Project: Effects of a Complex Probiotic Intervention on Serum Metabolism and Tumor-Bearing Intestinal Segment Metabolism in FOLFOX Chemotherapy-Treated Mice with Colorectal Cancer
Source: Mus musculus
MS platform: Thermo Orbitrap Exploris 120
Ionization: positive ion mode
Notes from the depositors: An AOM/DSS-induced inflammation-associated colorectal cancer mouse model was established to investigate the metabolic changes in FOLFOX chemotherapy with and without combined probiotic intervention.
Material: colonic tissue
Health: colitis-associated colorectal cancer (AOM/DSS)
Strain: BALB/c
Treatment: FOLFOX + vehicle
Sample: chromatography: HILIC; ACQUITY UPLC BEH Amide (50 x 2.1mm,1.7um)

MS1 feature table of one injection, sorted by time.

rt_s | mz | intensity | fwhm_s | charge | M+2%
226 | 373.087 | 1.9e5 | 3 | - | -
226 | 254.019 | 1.9e5 | 3 | - | -
226 | 302.207 | 1.8e5 | 3 | - | -
226 | 87.055 | 1.8e5 | 20 | - | -
226 | 277.002 | 1.8e5 | 5 | - | -
226 | 346.060 | 1.8e5 | 6 | - | -
226 | 360.075 | 1.7e5 | 4 | - | -
226 | 345.078 | 1.7e5 | 4 | - | -
226 | 375.260 | 1.6e5 | 4 | - | -
226 | 317.083 | 1.6e5 | 3 | - | -
226 | 257.124 | 1.5e5 | 31 | - | -
226 | 395.069 | 1.4e5 | 3 | - | -
226 | 153.077 | 1.4e5 | 4 | - | -
226 | 323.097 | 1.3e5 | 3 | - | -
226 | 189.160 | 1.3e5 | 28 | - | -
226 | 549.282 | 1.3e5 | 4 | - | -
226 | 317.218 | 1.2e5 | 6 | - | -
226 | 359.124 | 1.2e5 | 16 | - | -
226 | 411.038 | 1.2e5 | 4 | - | -
226 | 333.061 | 1.2e5 | 3 | - | -
226 | 243.151 | 1.1e5 | 15 | - | -
226 | 174.014 | 1.0e5 | 3 | - | -
226 | 269.160 | 1.0e5 | 21 | - | -
226 | 268.010 | 1.0e5 | 4 | - | -
226 | 211.056 | 1.0e5 | 4 | - | -
226 | 352.073 | 9.6e4 | 4 | - | -
226 | 230.051 | 9.6e4 | 4 | - | -
226 | 167.081 | 9.5e4 | 117 | - | -
226 | 371.240 | 9.4e4 | 6 | - | -
227 | 207.998 | 5.4e5 | 4 | - | -
227 | 284.160 | 3.9e5 | 9 | - | -
227 | 311.983 | 2.4e5 | 4 | - | -
227 | 165.066 | 2.1e5 | 35 | - | -
227 | 252.033 | 2.0e5 | 5 | - | -
227 | 235.994 | 1.9e5 | 6 | - | -
227 | 214.012 | 1.9e5 | 4 | - | -
227 | 227.034 | 1.4e5 | 4 | - | -
227 | 317.997 | 1.3e5 | 4 | - | -
227 | 348.090 | 1.1e5 | 6 | - | -
227 | 345.225 | 1.0e5 | 5 | - | -
227 | 333.965 | 9.0e4 | 4 | - | -
228 | 72.081 | 1.5e6 | 33 | 1 | -
228 | 243.109 | 6.5e5 | 5 | - | -
228 | 229.980 | 4.3e5 | 6 | - | -
228 | 246.181 | 3.6e5 | 6 | - | -
228 | 298.983 | 2.0e5 | 6 | - | -
228 | 133.097 | 1.6e5 | 15 | - | -
228 | 314.958 | 1.6e5 | 5 | - | -
228 | 274.015 | 1.3e5 | 5 | - | -
228 | 303.177 | 1.3e5 | 6 | - | -
228 | 303.141 | 1.3e5 | 3 | - | -
228 | 100.087 | 1.2e5 | 20 | - | -
228 | 292.976 | 1.1e5 | 4 | - | -
228 | 97.051 | 9.6e4 | 16 | - | -
228 | 304.998 | 9.4e4 | 5 | - | -
228 | 203.139 | 3.3e5 | 4 | - | -
228 | 221.642 | 2.0e5 | 4 | - | -
228 | 288.130 | 9.4e4 | 4 | - | -
229 | 89.107 | 1.1e6 | 33 | - | -
229 | 346.172 | 1.8e5 | 4 | - | -
229 | 245.124 | 1.1e5 | 3 | - | -
230 | 355.011 | 1.3e6 | 3 | 1 | 51
230 | 276.191 | 9.5e5 | 4 | 1 | -
230 | 334.186 | 7.5e5 | 2 | - | -
230 | 376.993 | 5.6e5 | 3 | - | -
230 | 314.171 | 3.1e5 | 11 | - | -
230 | 176.066 | 2.8e5 | 3 | - | -
230 | 347.044 | 1.8e5 | 4 | - | -
230 | 369.025 | 1.4e5 | 4 | - | -
230 | 602.308 | 1.3e5 | 5 | - | -
230 | 249.108 | 1.2e5 | 4 | - | -
230 | 112.062 | 1.1e5 | 33 | - | -
231 | 178.008 | 1.4e6 | 7 | 1 | -
231 | 384.115 | 6.4e5 | 3 | - | -
231 | 357.213 | 1.5e5 | 4 | - | -
231 | 199.990 | 6.2e5 | 8 | - | -
231 | 193.982 | 2.8e5 | 7 | - | -
231 | 215.964 | 2.3e5 | 8 | - | -
231 | 333.028 | 2.0e5 | 4 | - | -
231 | 324.097 | 1.7e5 | 3 | - | -
231 | 218.125 | 1.7e5 | 4 | - | -
231 | 300.942 | 1.6e5 | 7 | - | -
231 | 231.134 | 1.4e5 | 4 | - | -
231 | 278.960 | 1.1e5 | 7 | - | -
231 | 239.983 | 1.1e5 | 7 | - | -
231 | 262.986 | 9.6e4 | 4 | - | -
232 | 157.083 | 1.4e6 | 13 | - | -
232 | 264.061 | 1.1e6 | 3 | - | -
232 | 134.045 | 1.0e6 | 8 | - | -
232 | 331.209 | 5.3e5 | 4 | 1 | 10
232 | 91.050 | 5.0e5 | 17 | - | -
232 | 258.145 | 3.2e5 | 4 | - | -
232 | 162.076 | 2.9e5 | 4 | - | -
232 | 220.118 | 2.7e5 | 3 | - | -
232 | 430.205 | 2.5e5 | 4 | - | -
232 | 303.130 | 2.3e5 | 4 | - | -
232 | 284.968 | 1.9e5 | 7 | - | -
232 | 178.992 | 1.9e5 | 9 | - | -
232 | 297.967 | 1.8e5 | 7 | - | -
232 | 88.039 | 1.7e5 | 8 | - | -
